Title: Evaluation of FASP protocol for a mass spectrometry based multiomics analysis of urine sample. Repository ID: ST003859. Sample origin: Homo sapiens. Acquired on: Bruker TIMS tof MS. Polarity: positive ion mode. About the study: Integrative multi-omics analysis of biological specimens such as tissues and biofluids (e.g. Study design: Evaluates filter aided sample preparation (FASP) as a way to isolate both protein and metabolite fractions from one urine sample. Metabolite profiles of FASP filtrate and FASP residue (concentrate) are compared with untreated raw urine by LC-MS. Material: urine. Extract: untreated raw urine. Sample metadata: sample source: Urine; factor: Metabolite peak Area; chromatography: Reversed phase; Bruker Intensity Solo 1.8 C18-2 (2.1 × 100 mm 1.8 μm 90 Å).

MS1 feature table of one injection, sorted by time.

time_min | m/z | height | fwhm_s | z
0.89 | 279.125 | 2.7e3 | 2 | -
0.89 | 227.133 | 2.4e3 | 3 | -
0.89 | 243.107 | 2.4e3 | 6 | -
0.89 | 338.795 | 2.3e3 | 6 | -
0.89 | 296.860 | 2.3e3 | 4 | -
0.89 | 312.834 | 2.2e3 | 3 | -
0.89 | 374.820 | 1.8e3 | 2 | -
0.90 | 164.918 | 5.0e3 | 8 | -
0.90 | 322.811 | 3.0e3 | 6 | -
0.90 | 324.807 | 2.2e3 | 5 | -
0.91 | 260.841 | 1.9e3 | 6 | -
0.91 | 290.862 | 1.8e3 | 5 | -
0.92 | 298.806 | 2.3e3 | 9 | -
0.93 | 238.849 | 6.5e3 | 9 | -
0.93 | 240.836 | 3.6e3 | 12 | -
0.93 | 306.836 | 3.2e3 | 5 | -
0.93 | 356.765 | 1.8e3 | 9 | -
0.94 | 196.866 | 9.0e3 | 12 | -
0.94 | 180.892 | 6.8e3 | 11 | -
0.94 | 82.944 | 4.4e3 | 13 | -
0.94 | 116.889 | 4.1e3 | 10 | -
0.94 | 74.930 | 2.2e3 | 3 | -
0.95 | 98.918 | 5.3e3 | 11 | -
0.95 | 254.822 | 5.2e3 | 6 | -
0.95 | 312.782 | 3.0e3 | 9 | -
0.95 | 222.876 | 2.6e3 | 7 | -
0.95 | 206.891 | 1.9e3 | 8 | -
0.95 | 214.835 | 1.7e3 | 13 | -
0.96 | 222.865 | 4.2e3 | 10 | -
0.96 | 296.810 | 3.4e3 | 9 | -
0.96 | 98.994 | 2.1e3 | 6 | -
0.97 | 314.779 | 3.0e3 | 9 | -
0.97 | 224.862 | 2.9e3 | 12 | -
0.97 | 330.752 | 2.0e3 | 11 | -
0.97 | 328.756 | 1.9e3 | 11 | -
0.97 | 198.861 | 1.8e3 | 12 | -
0.97 | 430.697 | 1.7e3 | 12 | -
0.98 | 212.839 | 4.2e3 | 13 | -
0.98 | 256.811 | 3.7e3 | 12 | -
0.98 | 284.833 | 1.9e3 | 9 | -
0.98 | 388.710 | 1.7e3 | 9 | -
1.00 | 506.624 | 1.7e3 | 7 | -
1.01 | 272.791 | 3.6e3 | 10 | -
1.02 | 238.839 | 4.6e3 | 8 | -
1.02 | 270.795 | 3.0e3 | 11 | -
1.02 | 244.783 | 2.1e3 | 9 | -
1.03 | 286.767 | 4.1e3 | 9 | -
1.03 | 304.738 | 4.0e3 | 8 | -
1.03 | 254.814 | 3.7e3 | 4 | -
1.03 | 302.741 | 3.1e3 | 8 | -
1.03 | 290.761 | 3.0e3 | 7 | -
1.03 | 200.038 | 2.4e3 | 12 | -
1.03 | 246.780 | 2.0e3 | 9 | -
1.04 | 83.020 | 6.1e3 | 6 | -
1.04 | 288.764 | 4.3e3 | 9 | -
1.04 | 56.964 | 2.8e3 | 6 | -
1.04 | 83.008 | 2.3e3 | 5 | -
1.04 | 144.989 | 1.8e3 | 6 | -
1.04 | 230.027 | 5.1e3 | 8 | -
1.04 | 189.044 | 2.6e3 | 6 | -
1.04 | 306.736 | 2.3e3 | 10 | -
1.05 | 191.029 | 6.1e3 | 5 | -
1.05 | 194.993 | 2.7e3 | 9 | -
1.05 | 179.015 | 2.4e3 | 7 | -
1.05 | 422.651 | 2.0e3 | 9 | -
1.06 | 185.030 | 1.9e3 | 4 | -
1.07 | 221.039 | 8.4e3 | 6 | -
1.07 | 249.033 | 2.7e3 | 4 | -
1.07 | 205.021 | 2.4e3 | 5 | -
1.07 | 272.974 | 1.8e3 | 6 | -
1.08 | 381.074 | 5.8e3 | 6 | 1
1.08 | 170.090 | 5.0e3 | 6 | -
1.08 | 214.053 | 3.8e3 | 8 | -
1.08 | 256.999 | 3.4e3 | 6 | -
1.08 | 207.011 | 2.9e3 | 6 | -
1.08 | 260.049 | 2.6e3 | 3 | -
1.08 | 194.030 | 2.4e3 | 9 | -
1.08 | 208.045 | 2.3e3 | 6 | -
1.08 | 192.072 | 1.8e3 | 7 | -
1.08 | 279.044 | 1.8e3 | 5 | -
1.09 | 203.050 | 6.2e3 | 7 | 1
1.09 | 216.011 | 4.6e3 | 12 | -
1.09 | 156.014 | 4.0e3 | 4 | -
1.09 | 205.065 | 3.2e3 | 6 | -
1.09 | 175.141 | 2.7e3 | 6 | -
1.09 | 175.055 | 2.6e3 | 5 | -
1.09 | 196.980 | 2.5e3 | 6 | -
1.09 | 184.034 | 2.0e3 | 5 | -
1.09 | 219.044 | 2.0e3 | 7 | -
1.09 | 176.008 | 1.8e3 | 9 | -
1.09 | 238.856 | 1.7e3 | 3 | -
1.10 | 60.080 | 3.2e3 | 6 | -
1.10 | 241.026 | 3.0e3 | 8 | -
1.10 | 316.106 | 2.1e3 | 3 | -
1.10 | 288.113 | 1.9e3 | 4 | -
1.11 | 58.064 | 7.1e3 | 8 | -
1.11 | 59.072 | 2.3e3 | 8 | -
1.12 | 76.075 | 8.1e3 | 8 | -
1.12 | 188.173 | 4.8e3 | 4 | -
1.13 | 262.136 | 2.2e3 | 6 | -
1.13 | 142.946 | 1.9e3 | 6 | -
1.14 | 290.142 | 3.0e3 | 7 | -
1.14 | 137.069 | 2.5e3 | 5 | -
1.15 | 209.978 | 5.6e3 | 6 | -
1.15 | 399.139 | 3.6e3 | 5 | -
1.15 | 211.975 | 3.1e3 | 5 | -
1.16 | 307.061 | 8.1e3 | 5 | 1
1.16 | 194.004 | 4.1e3 | 7 | -
1.17 | 369.057 | 6.9e3 | 6 | -
1.17 | 256.002 | 4.8e3 | 7 | -
1.17 | 323.035 | 3.9e3 | 6 | 1
1.18 | 129.064 | 2.0e3 | 5 | -
1.19 | 86.070 | 3.1e3 | 6 | -
1.19 | 385.031 | 1.7e3 | 7 | -
1.20 | 271.975 | 4.7e3 | 7 | -
1.20 | 291.126 | 2.8e3 | 11 | -
1.24 | 316.205 | 2.2e3 | 5 | -
1.24 | 289.064 | 1.8e3 | 7 | -
1.25 | 251.108 | 7.7e3 | 8 | 1
1.25 | 225.128 | 6.2e3 | 5 | 1
1.25 | 241.102 | 3.6e3 | 6 | -
1.25 | 158.127 | 2.3e3 | 5 | -
1.26 | 259.136 | 2.6e3 | 12 | -
1.26 | 116.069 | 2.1e3 | 7 | -
1.26 | 273.090 | 2.1e3 | 7 | -
1.26 | 348.064 | 1.8e3 | 22 | -
1.27 | 172.105 | 2.2e3 | 6 | -
1.27 | 180.892 | 1.9e3 | 17 | -
1.27 | 141.064 | 1.7e3 | 16 | -
1.28 | 417.192 | 4.6e3 | 8 | 1
1.28 | 335.130 | 2.2e3 | 6 | -
1.28 | 247.136 | 4.2e3 | 11 | 1
1.29 | 268.086 | 2.3e3 | 10 | -
1.29 | 272.073 | 1.9e3 | 11 | -
1.30 | 257.071 | 4.1e3 | 14 | -
1.30 | 215.050 | 3.0e3 | 12 | -
1.31 | 244.076 | 4.4e3 | 17 | -
1.31 | 219.167 | 3.7e3 | 9 | 1
1.32 | 381.074 | 8.3e3 | 10 | 1
1.32 | 351.064 | 4.3e3 | 11 | -
1.32 | 171.074 | 4.3e3 | 10 | 1
1.32 | 295.098 | 3.4e3 | 13 | -
1.32 | 264.115 | 3.4e3 | 15 | -
1.32 | 302.130 | 3.0e3 | 11 | -
1.32 | 342.136 | 2.0e3 | 12 | -
1.32 | 273.152 | 1.9e3 | 8 | -
1.32 | 158.910 | 1.8e3 | 15 | -
1.32 | 406.126 | 1.7e3 | 14 | -
1.33 | 453.118 | 6.4e3 | 12 | 1
1.33 | 189.121 | 4.9e3 | 8 | -
1.33 | 277.086 | 4.3e3 | 13 | -
1.33 | 379.079 | 3.6e3 | 15 | -
1.33 | 261.104 | 3.1e3 | 8 | -
1.33 | 283.086 | 2.9e3 | 10 | -
1.33 | 273.044 | 2.4e3 | 9 | -
1.33 | 145.103 | 2.2e3 | 9 | -
1.34 | 330.054 | 3.4e3 | 12 | -
1.34 | 275.091 | 1.8e3 | 19 | -
1.34 | 342.172 | 1.8e3 | 7 | -
1.34 | 217.078 | 1.8e3 | 13 | -
1.35 | 656.191 | 3.0e3 | 19 | -
1.35 | 163.058 | 2.9e3 | 18 | -
1.36 | 198.084 | 3.7e3 | 11 | -
1.36 | 204.084 | 3.1e3 | 30 | -
1.37 | 243.094 | 7.5e3 | 10 | -
1.37 | 227.061 | 2.0e3 | 14 | -
1.38 | 332.090 | 4.8e3 | 21 | -
1.38 | 589.139 | 4.2e3 | 14 | -
1.38 | 187.055 | 3.1e3 | 11 | 1
1.38 | 174.110 | 1.9e3 | 7 | -
1.38 | 206.099 | 1.9e3 | 6 | -
1.39 | 61.039 | 8.7e3 | 22 | -
1.39 | 246.105 | 8.0e3 | 10 | -
1.39 | 197.050 | 4.1e3 | 12 | -
1.39 | 310.108 | 2.5e3 | 13 | 1
1.39 | 285.065 | 2.2e3 | 13 | -
1.39 | 409.078 | 2.0e3 | 12 | 1
1.39 | 185.039 | 1.9e3 | 11 | -
1.39 | 360.145 | 1.9e3 | 9 | -
1.39 | 330.130 | 1.7e3 | 12 | -
1.40 | 314.080 | 7.7e3 | 15 | -
1.40 | 251.096 | 7.4e3 | 10 | 1
1.40 | 292.099 | 5.5e3 | 27 | -
1.40 | 420.105 | 1.9e3 | 14 | 1
1.41 | 247.089 | 3.0e3 | 19 | 1
1.41 | 205.079 | 2.6e3 | 13 | -
1.41 | 284.081 | 2.5e3 | 13 | -
1.41 | 231.120 | 2.0e3 | 9 | -
1.42 | 110.058 | 2.0e3 | 14 | -
1.43 | 176.100 | 5.4e3 | 9 | -
1.44 | 380.113 | 2.7e3 | 15 | -
1.44 | 267.071 | 2.2e3 | 9 | -
1.44 | 228.094 | 1.7e3 | 6 | -
1.45 | 697.217 | 4.9e3 | 17 | 1
1.45 | 132.063 | 4.6e3 | 12 | -
1.45 | 238.034 | 3.1e3 | 19 | 1
1.45 | 236.995 | 2.1e3 | 11 | -
1.45 | 398.123 | 1.8e3 | 16 | -
1.45 | 286.088 | 7.7e3 | 10 | -
1.45 | 263.083 | 4.8e3 | 17 | 1
1.45 | 349.063 | 2.9e3 | 10 | -
1.45 | 201.157 | 2.5e3 | 6 | -
1.45 | 689.201 | 1.7e3 | 14 | -
1.46 | 262.100 | 4.0e3 | 11 | -
1.46 | 249.105 | 3.9e3 | 12 | -
1.46 | 258.141 | 3.7e3 | 8 | -
1.46 | 454.148 | 2.7e3 | 12 | -
1.46 | 281.071 | 1.9e3 | 8 | -
1.47 | 219.081 | 2.7e3 | 11 | -
1.47 | 527.150 | 2.6e3 | 18 | -
1.47 | 384.144 | 2.2e3 | 22 | -
1.48 | 81.044 | 3.7e3 | 9 | -
1.49 | 215.013 | 8.8e3 | 12 | -
1.49 | 675.235 | 7.1e3 | 19 | -
1.49 | 83.059 | 2.3e3 | 7 | -
1.49 | 224.985 | 1.9e3 | 16 | -
1.49 | 118.084 | 1.9e3 | 9 | -
1.50 | 170.090 | 6.1e3 | 9 | 1
1.50 | 166.095 | 5.7e3 | 9 | -
1.50 | 320.104 | 3.4e3 | 15 | -
1.50 | 267.105 | 2.8e3 | 7 | -
1.50 | 222.094 | 2.1e3 | 18 | 1
1.51 | 341.097 | 4.2e3 | 11 | -
1.51 | 300.114 | 1.9e3 | 7 | 1
1.52 | 325.108 | 3.4e3 | 23 | -
1.52 | 194.089 | 3.4e3 | 8 | -
1.52 | 263.993 | 3.2e3 | 13 | -
1.52 | 161.127 | 2.9e3 | 8 | -
1.52 | 343.118 | 1.9e3 | 21 | -
1.53 | 248.109 | 7.6e3 | 12 | -
1.53 | 143.116 | 5.0e3 | 9 | -
1.53 | 231.094 | 4.3e3 | 10 | -
1.54 | 318.125 | 3.2e3 | 7 | -
1.54 | 174.085 | 2.1e3 | 9 | -
1.54 | 233.110 | 1.8e3 | 7 | -
1.55 | 67.053 | 1.8e3 | 15 | -
1.56 | 256.089 | 6.5e3 | 10 | 1
1.56 | 247.126 | 2.5e3 | 9 | -
1.56 | 130.084 | 2.4e3 | 18 | -
1.56 | 303.114 | 2.2e3 | 9 | 1
1.56 | 244.007 | 1.8e3 | 11 | -
1.57 | 173.089 | 2.0e3 | 11 | -
1.58 | 301.146 | 2.6e3 | 7 | 1
1.58 | 676.239 | 2.0e3 | 21 | -
1.61 | 203.032 | 2.7e3 | 11 | -
1.62 | 181.050 | 6.8e3 | 10 | 1
1.62 | 378.109 | 2.1e3 | 15 | 1
1.63 | 277.089 | 8.8e3 | 8 | 1
1.63 | 275.066 | 2.2e3 | 11 | -
1.64 | 69.033 | 3.2e3 | 15 | -
1.65 | 258.105 | 2.6e3 | 13 | 1
1.65 | 219.157 | 2.3e3 | 8 | -
1.65 | 239.136 | 1.8e3 | 7 | -
1.66 | 265.082 | 4.1e3 | 16 | -
1.67 | 286.135 | 3.2e3 | 8 | -
1.68 | 175.142 | 4.3e3 | 9 | -
1.68 | 56.049 | 4.2e3 | 27 | -
1.69 | 189.121 | 6.5e3 | 10 | -
1.69 | 257.109 | 3.2e3 | 14 | -
1.69 | 98.095 | 2.8e3 | 17 | -
1.69 | 199.141 | 1.9e3 | 6 | -
1.70 | 157.095 | 2.6e3 | 9 | -
1.71 | 71.048 | 1.9e3 | 8 | -
1.71 | 271.126 | 1.9e3 | 9 | -
1.72 | 200.100 | 6.3e3 | 8 | 1
1.72 | 126.089 | 3.3e3 | 11 | -
1.72 | 175.116 | 2.8e3 | 7 | -
1.73 | 158.079 | 5.8e3 | 8 | -
1.74 | 110.069 | 3.5e3 | 7 | -
1.74 | 291.102 | 3.1e3 | 8 | -
1.75 | 251.110 | 5.2e3 | 7 | -
1.75 | 223.115 | 3.8e3 | 7 | -
1.75 | 57.033 | 3.5e3 | 9 | -
1.75 | 330.115 | 2.8e3 | 8 | 1
1.76 | 283.037 | 8.9e3 | 9 | 1
1.76 | 485.130 | 7.6e3 | 7 | 1
1.76 | 219.131 | 6.0e3 | 9 | 1
1.76 | 100.074 | 3.2e3 | 6 | -
1.77 | 243.141 | 6.6e3 | 8 | 1
1.77 | 212.001 | 5.5e3 | 12 | -
1.77 | 241.126 | 4.3e3 | 6 | 1
1.78 | 353.066 | 5.5e3 | 13 | 1
1.78 | 158.115 | 3.8e3 | 8 | 1
1.78 | 375.048 | 3.5e3 | 18 | -
1.78 | 73.027 | 2.3e3 | 16 | -
1.78 | 109.074 | 2.0e3 | 8 | -
1.78 | 255.130 | 1.9e3 | 9 | -
1.78 | 238.090 | 1.9e3 | 8 | -
1.79 | 247.088 | 6.9e3 | 9 | -
1.79 | 316.098 | 3.3e3 | 8 | 1
1.80 | 177.037 | 8.1e3 | 12 | 1
1.80 | 115.048 | 7.5e3 | 10 | 1
1.80 | 370.093 | 3.2e3 | 11 | 1
1.80 | 305.130 | 2.5e3 | 8 | -
1.80 | 342.135 | 2.2e3 | 12 | -
1.80 | 749.271 | 2.0e3 | 13 | -
1.82 | 211.067 | 6.2e3 | 10 | -
1.82 | 167.043 | 4.9e3 | 11 | -
1.82 | 229.078 | 3.5e3 | 10 | 1
1.82 | 282.060 | 2.1e3 | 10 | -
1.82 | 80.048 | 1.8e3 | 14 | -
1.83 | 189.084 | 6.3e3 | 12 | 1
1.83 | 84.043 | 4.4e3 | 11 | -
1.84 | 151.048 | 2.4e3 | 13 | -
1.84 | 377.092 | 2.4e3 | 9 | -
1.84 | 139.048 | 2.1e3 | 23 | -
1.84 | 542.051 | 2.0e3 | 9 | -
1.84 | 192.046 | 2.0e3 | 11 | -
1.85 | 254.085 | 7.5e3 | 9 | 1
1.85 | 351.153 | 5.2e3 | 25 | -
1.85 | 262.099 | 4.0e3 | 10 | 1
1.85 | 38.963 | 3.6e3 | 12 | -
1.85 | 55.017 | 2.9e3 | 9 | -
1.85 | 227.063 | 2.2e3 | 12 | -
1.86 | 148.037 | 2.0e3 | 10 | -
1.86 | 264.047 | 1.9e3 | 10 | 2
1.86 | 283.136 | 1.8e3 | 9 | -
1.87 | 369.037 | 3.3e3 | 16 | -
1.88 | 68.049 | 6.7e3 | 14 | -
1.88 | 82.028 | 3.7e3 | 9 | -
1.88 | 511.121 | 2.1e3 | 9 | 1
1.88 | 166.047 | 1.8e3 | 10 | -
1.88 | 53.001 | 1.8e3 | 5 | -
1.90 | 125.032 | 6.7e3 | 12 | -
1.90 | 351.026 | 5.2e3 | 22 | -
1.90 | 163.048 | 3.2e3 | 11 | -
1.90 | 65.038 | 2.0e3 | 7 | -
1.91 | 231.094 | 8.3e3 | 16 | -
1.91 | 168.111 | 5.7e3 | 14 | 1
1.91 | 406.176 | 4.1e3 | 15 | -
1.91 | 112.049 | 3.1e3 | 14 | -
1.91 | 262.144 | 2.7e3 | 9 | -
1.91 | 54.033 | 2.4e3 | 9 | -
1.91 | 196.058 | 1.8e3 | 18 | -
1.94 | 226.079 | 7.2e3 | 13 | -
1.94 | 345.143 | 2.8e3 | 13 | -
1.94 | 190.058 | 1.8e3 | 11 | -
1.94 | 208.069 | 1.8e3 | 14 | -
1.96 | 328.099 | 2.4e3 | 17 | 1
1.96 | 307.037 | 2.0e3 | 19 | 1
1.97 | 358.047 | 2.3e3 | 9 | -
2.00 | 177.084 | 2.4e3 | 16 | -
2.03 | 275.156 | 4.4e3 | 5 | -
2.04 | 221.061 | 2.7e3 | 13 | 1
2.04 | 397.152 | 2.1e3 | 14 | -
2.11 | 124.048 | 2.6e3 | 15 | -
2.11 | 69.044 | 1.8e3 | 7 | -
2.12 | 157.070 | 5.2e3 | 18 | -
2.12 | 368.151 | 3.4e3 | 5 | 1
2.12 | 228.084 | 2.6e3 | 3 | -
2.13 | 359.187 | 5.6e3 | 4 | 1
2.13 | 304.146 | 3.6e3 | 17 | 1
2.13 | 282.188 | 3.2e3 | 4 | -
2.13 | 371.107 | 3.0e3 | 8 | 1
2.13 | 343.157 | 2.8e3 | 6 | -
2.13 | 357.208 | 2.6e3 | 4 | 1
2.14 | 154.095 | 8.9e3 | 3 | 1
2.14 | 245.146 | 7.8e3 | 9 | 1
2.14 | 330.114 | 2.8e3 | 10 | 1
2.14 | 313.047 | 2.3e3 | 11 | 1
2.14 | 273.104 | 2.2e3 | 5 | -
2.14 | 465.208 | 1.9e3 | 3 | 3
2.14 | 277.098 | 1.8e3 | 4 | -
2.15 | 229.579 | 9.4e3 | 4 | -
2.15 | 96.043 | 8.8e3 | 5 | 1
2.15 | 258.105 | 7.3e3 | 5 | 1
2.15 | 393.977 | 5.1e3 | 11 | -
2.15 | 154.084 | 3.2e3 | 3 | -
2.15 | 144.111 | 3.0e3 | 6 | -
2.15 | 345.063 | 2.8e3 | 4 | -
2.15 | 278.110 | 2.6e3 | 3 | -
2.15 | 352.058 | 2.3e3 | 6 | -
2.15 | 293.120 | 2.0e3 | 10 | -
2.15 | 512.190 | 1.9e3 | 4 | 1
2.15 | 535.180 | 1.8e3 | 3 | -
2.15 | 213.094 | 1.8e3 | 3 | -
2.16 | 245.110 | 4.0e3 | 5 | 1
2.16 | 257.110 | 2.6e3 | 3 | -
2.16 | 320.093 | 2.0e3 | 7 | -
2.16 | 241.126 | 1.8e3 | 4 | -
2.16 | 184.094 | 1.8e3 | 5 | -
2.17 | 190.116 | 8.4e3 | 5 | 1
2.17 | 275.130 | 2.0e3 | 4 | -
2.17 | 219.095 | 1.9e3 | 7 | -
2.18 | 327.125 | 4.8e3 | 5 | 1
2.18 | 391.104 | 2.5e3 | 3 | -
2.18 | 247.161 | 3.2e3 | 5 | 1
2.18 | 226.066 | 2.3e3 | 9 | -
2.18 | 58.064 | 2.2e3 | 9 | -
2.18 | 70.039 | 2.1e3 | 9 | -
2.18 | 259.089 | 2.1e3 | 7 | -
2.18 | 216.139 | 1.8e3 | 4 | -
2.20 | 126.053 | 9.3e3 | 6 | -
2.20 | 227.099 | 3.4e3 | 9 | -
2.20 | 233.146 | 1.9e3 | 5 | -
2.20 | 866.137 | 1.9e3 | 9 | -
2.20 | 283.136 | 8.9e3 | 5 | 1
2.20 | 160.131 | 7.5e3 | 7 | 1
2.20 | 182.078 | 4.9e3 | 5 | 1
2.20 | 255.130 | 2.5e3 | 7 | 1
